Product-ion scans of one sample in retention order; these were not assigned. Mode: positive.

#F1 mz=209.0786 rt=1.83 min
84.961	0.07
91.055	0.05
106.065	0.03
109.078	0.03
116.049	0.14
119.084	0.03
134.062	0.19
144.044	0.41
148.039	0.19
149.095	0.03
162.056	1.00
163.057	0.11

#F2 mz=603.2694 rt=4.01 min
86.097	0.23
137.059	0.15
183.113	0.13
197.079	0.12
197.131	0.15
201.123	0.15
227.058	0.63
233.077	0.13
237.112	0.14
245.069	0.65
263.083	0.71
269.191	0.52
287.200	0.14
313.157	0.13
329.155	0.14
357.181	0.19
413.184	0.13
415.167	1.00
416.169	0.16
417.168	0.13
545.265	0.15
601.296	0.17

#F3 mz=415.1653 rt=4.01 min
123.042	0.07
147.113	0.05
166.086	0.06
180.101	0.05
193.097	0.06
209.049	0.07
209.077	0.11
223.096	0.06
227.062	0.18
245.071	0.31
249.107	0.05
255.118	0.05
263.080	0.23
264.092	0.05
267.127	0.06
275.138	0.08
283.115	0.05
293.148	0.21
294.157	1.00
295.159	0.13
413.183	0.06
413.256	0.06

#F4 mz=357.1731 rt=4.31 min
93.070	0.09
97.066	0.05
111.081	0.36
117.068	0.04
119.085	0.09
121.064	0.04
121.100	0.09
123.041	0.08
123.080	0.10
133.100	0.08
135.081	0.05
136.063	0.08
147.081	0.11
147.117	0.05
161.098	0.05
175.113	0.06
175.147	0.10
177.130	0.04
209.081	0.13
217.159	1.00
218.163	0.14
339.160	0.06

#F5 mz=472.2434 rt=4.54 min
110.071	0.06
123.042	0.04
124.076	0.06
139.007	0.03
166.086	0.04
168.065	0.09
180.102	1.00
181.104	0.13
197.081	0.04
209.078	0.05
253.143	0.04
267.125	0.05
301.149	0.04
303.169	0.16
345.145	0.26
346.146	0.06
347.160	0.21
348.163	0.05
423.303	0.05
469.306	0.12
470.313	0.06
472.250	0.03

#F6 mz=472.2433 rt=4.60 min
109.066	0.03
123.041	0.05
124.076	0.07
137.058	0.06
165.053	0.05
168.063	0.09
180.102	1.00
181.083	0.05
181.105	0.10
197.081	0.08
209.080	0.06
211.090	0.03
303.172	0.15
304.172	0.05
345.144	0.22
347.160	0.19
348.161	0.04
469.308	0.05
470.308	0.04

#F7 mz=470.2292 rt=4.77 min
109.066	0.03
119.086	0.03
121.102	0.04
123.042	0.05
133.101	0.05
147.117	0.05
180.046	0.03
180.101	0.09
181.083	0.05
197.078	0.03
209.077	0.10
223.095	0.05
237.110	0.04
267.118	0.07
281.135	0.04
327.139	0.04
345.144	1.00
346.145	0.21
347.160	0.04
353.243	0.04
467.237	0.05
468.306	0.06

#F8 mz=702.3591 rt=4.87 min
180.101	0.19
209.077	0.05
210.084	0.04
271.113	0.04
277.119	0.18
303.170	0.11
329.156	0.04
343.169	0.04
369.190	0.04
381.149	0.05
397.184	0.05
411.200	0.06
412.199	0.04
452.192	0.36
453.197	0.10
454.204	0.21
455.211	0.10
534.277	0.11
577.278	1.00
578.280	0.40
579.282	0.11
702.359	0.53

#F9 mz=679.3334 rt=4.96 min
166.085	0.12
192.102	1.00
193.105	0.11
197.079	0.12
204.103	0.39
264.086	0.22
266.104	0.11
291.169	0.12
301.156	0.54
317.187	0.16
327.169	0.18
343.166	0.37
357.185	0.12
389.170	0.33
411.158	0.14
429.166	0.20
430.173	0.11
492.251	0.36
536.239	0.12
554.249	0.20
591.313	0.14
677.335	0.13

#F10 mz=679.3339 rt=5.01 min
166.085	0.09
192.102	1.00
193.105	0.13
220.096	0.08
248.092	0.06
264.087	0.21
266.102	0.10
291.172	0.05
301.155	0.37
302.158	0.08
317.186	0.16
318.188	0.06
327.171	0.07
343.165	0.25
344.173	0.05
367.167	0.06
389.171	0.20
390.173	0.08
429.167	0.11
492.251	0.08
554.248	0.08
591.317	0.06

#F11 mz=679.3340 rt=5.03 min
166.088	0.14
192.102	1.00
193.105	0.11
204.101	0.06
220.097	0.07
264.087	0.29
266.105	0.11
301.155	0.35
302.161	0.08
317.188	0.20
343.166	0.30
357.179	0.08
367.166	0.09
385.180	0.07
389.171	0.22
390.178	0.06
411.154	0.09
429.167	0.20
430.171	0.12
492.251	0.13
536.235	0.09
554.246	0.15

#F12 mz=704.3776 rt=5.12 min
343.165	0.98
344.169	0.24
345.169	0.04
466.234	0.09
467.241	0.14
468.247	0.04
591.317	1.00
592.320	0.39
593.325	0.09

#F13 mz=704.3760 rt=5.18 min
343.166	0.84
344.169	0.20
466.233	0.08
467.242	0.13
468.244	0.05
591.317	1.00
592.323	0.38
593.323	0.08

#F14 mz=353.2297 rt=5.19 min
93.069	0.09
114.065	0.14
119.084	0.14
123.081	0.07
135.115	0.08
139.076	0.08
147.118	0.09
159.119	0.08
161.130	0.09
164.071	0.10
173.134	0.08
185.132	0.07
193.087	0.07
195.102	0.13
199.149	0.09
209.079	0.08
223.091	0.07
293.135	0.10
343.166	0.34
344.169	0.10
351.212	0.17
353.229	1.00

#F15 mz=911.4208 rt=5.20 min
95.049	0.05
227.107	0.06
245.115	0.03
247.096	0.05
281.119	0.03
327.160	0.04
345.169	0.08
353.174	0.03
379.191	0.04
395.191	0.03
397.202	0.04
411.217	0.03
413.196	0.11
421.200	0.06
437.195	0.05
439.212	1.00
440.215	0.26
441.214	0.04
455.207	0.52
456.209	0.17
457.218	0.10
461.253	0.03

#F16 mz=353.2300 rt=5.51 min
95.085	0.11
109.101	0.13
123.042	0.14
123.078	0.19
145.100	0.19
151.077	0.15
155.084	0.10
159.080	0.10
159.117	0.13
181.083	0.12
183.117	0.11
185.133	0.15
198.133	0.10
210.137	0.10
213.165	0.14
271.166	0.11
293.136	0.12
317.221	0.10
335.237	0.11
351.174	0.20
351.216	0.18
353.229	1.00

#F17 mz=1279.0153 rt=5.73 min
72.081	0.06
86.097	0.07
120.081	0.09
216.095	0.06
219.149	0.11
245.130	0.10
251.117	0.07
279.116	0.15
806.305	0.09
1098.926	0.06
1215.501	0.07
1228.976	0.07
1229.478	0.11
1230.490	0.14
1264.510	0.06
1265.021	0.08
1265.512	0.07
1270.021	0.10
1270.526	0.07
1271.003	0.09
1271.522	0.07
1279.014	1.00

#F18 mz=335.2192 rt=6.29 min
81.070	0.07
95.086	0.05
97.065	0.05
101.057	0.05
109.064	0.05
121.101	0.08
123.080	0.10
131.087	0.05
133.104	0.06
139.008	0.10
139.076	0.06
147.115	0.08
149.097	0.06
151.076	0.09
159.117	0.05
229.070	0.05
277.138	0.06
279.155	0.05
294.243	0.07
333.155	0.11
333.201	0.12
335.218	1.00

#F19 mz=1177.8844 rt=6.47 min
339.269	0.07
355.264	0.07
357.279	1.00
358.283	0.29
359.286	0.04
373.273	0.09
374.275	0.05
375.289	0.16
783.576	0.04
785.594	0.05
786.596	0.06

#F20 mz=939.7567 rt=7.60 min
339.222	0.14
345.237	0.03
357.232	0.32
358.236	0.06
375.242	0.17
639.489	1.00
640.492	0.41
641.495	0.09

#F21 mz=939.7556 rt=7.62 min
123.043	0.03
339.222	0.18
340.226	0.03
345.243	0.03
353.197	0.04
357.233	0.27
358.235	0.06
375.242	0.17
376.246	0.04
639.489	1.00
640.490	0.42
641.493	0.08

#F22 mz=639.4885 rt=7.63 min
123.042	0.10
123.081	0.05
137.057	0.07
169.086	0.06
181.085	0.05
193.084	0.05
195.100	0.06
197.081	0.07
209.079	0.14
255.122	0.06
321.208	0.13
323.149	0.08
337.154	0.07
339.139	0.06
339.222	0.70
340.227	0.19
341.160	0.11
357.232	1.00
358.235	0.19
375.242	0.48
376.243	0.07
639.487	0.23

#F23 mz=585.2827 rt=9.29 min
123.042	0.09
123.078	0.04
181.084	0.07
193.086	0.04
195.100	0.04
209.081	0.08
237.113	0.04
251.127	0.03
255.119	0.03
295.154	0.04
299.140	1.00
300.145	0.20
301.156	0.29
302.158	0.03
309.170	0.03
311.147	0.03
313.164	0.04
323.147	0.03
325.160	0.04
329.160	0.07
341.159	0.05

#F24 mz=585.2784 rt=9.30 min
123.042	0.10
137.058	0.08
179.067	0.03
181.085	0.06
195.101	0.06
197.080	0.04
209.078	0.09
211.094	0.05
223.096	0.05
237.110	0.06
251.124	0.04
255.121	0.04
267.122	0.06
271.144	0.04
299.140	1.00
300.144	0.25
301.156	0.20
302.157	0.03
323.147	0.04
325.164	0.04
329.157	0.08
341.157	0.05

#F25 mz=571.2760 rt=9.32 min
123.043	1.00
123.081	0.27
137.057	0.49
179.069	0.26
179.107	0.27
181.084	0.81
183.064	0.27
193.085	0.40
195.101	0.37
197.079	0.68
209.079	0.50
237.111	0.52
255.122	0.44
267.119	0.41
281.137	0.30
295.113	0.25
295.153	0.25
309.170	0.34
311.151	0.30
313.162	0.27
325.161	0.30
329.157	0.55

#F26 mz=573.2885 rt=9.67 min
97.065	0.26
123.042	1.00
123.080	0.32
137.059	0.55
165.091	0.27
181.085	0.61
193.087	0.37
195.100	0.66
197.080	0.63
211.095	0.35
223.093	0.25
237.108	0.45
251.128	0.27
253.106	0.30
255.122	0.55
269.139	0.26
313.164	0.34
329.160	0.82
571.276	0.30
571.311	0.38
571.466	0.61
573.292	0.29

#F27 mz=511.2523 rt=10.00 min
109.101	0.27
123.042	1.00
123.080	0.39
137.057	0.24
137.098	0.26
177.089	0.25
179.070	0.27
181.084	0.66
193.085	0.27
195.100	0.33
197.080	0.30
209.080	0.60
223.094	0.33
235.132	0.24
237.112	0.48
251.127	0.55
256.265	0.25
265.104	0.33
267.121	0.46
295.152	0.31
509.266	0.40
511.253	0.26

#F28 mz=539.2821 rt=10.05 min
123.042	0.99
123.080	0.67
137.059	0.34
137.098	0.29
177.089	0.28
181.084	0.64
193.084	0.32
195.099	0.45
209.080	0.46
223.095	0.45
235.130	0.33
237.111	0.66
251.125	0.53
267.121	0.39
277.142	0.35
279.123	0.29
281.296	0.29
282.282	1.00
293.136	0.30
295.115	0.49
295.151	0.51
539.288	0.29

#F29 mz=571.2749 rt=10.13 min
97.066	0.35
123.043	1.00
123.081	0.79
137.057	0.68
179.104	0.33
181.085	0.53
183.064	0.45
193.084	0.49
195.100	0.46
197.080	0.70
209.080	0.74
237.112	0.52
251.093	0.37
251.126	0.37
253.106	0.34
255.121	0.75
267.122	0.40
295.152	0.41
311.149	0.48
313.162	0.50
329.157	0.73
569.297	0.51

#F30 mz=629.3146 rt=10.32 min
123.043	0.85
123.082	0.34
137.058	0.40
179.069	0.28
181.084	0.52
195.102	0.57
197.079	0.47
209.080	0.59
223.096	0.27
237.111	0.49
251.125	0.31
255.122	0.50
295.151	0.44
311.149	0.33
313.162	0.36
323.149	0.41
325.164	0.33
329.159	1.00
341.159	0.29
385.185	0.29
627.333	0.29
627.535	0.33

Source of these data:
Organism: Homo sapiens
Mass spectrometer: maXis
Run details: material: feces (swab extract); extract: 90% ethanol, resuspended in 50% methanol; method: C18 RP-UHPLC, positive ESI, Bruker maXis Impact HD
Dataset: feeding study
Repository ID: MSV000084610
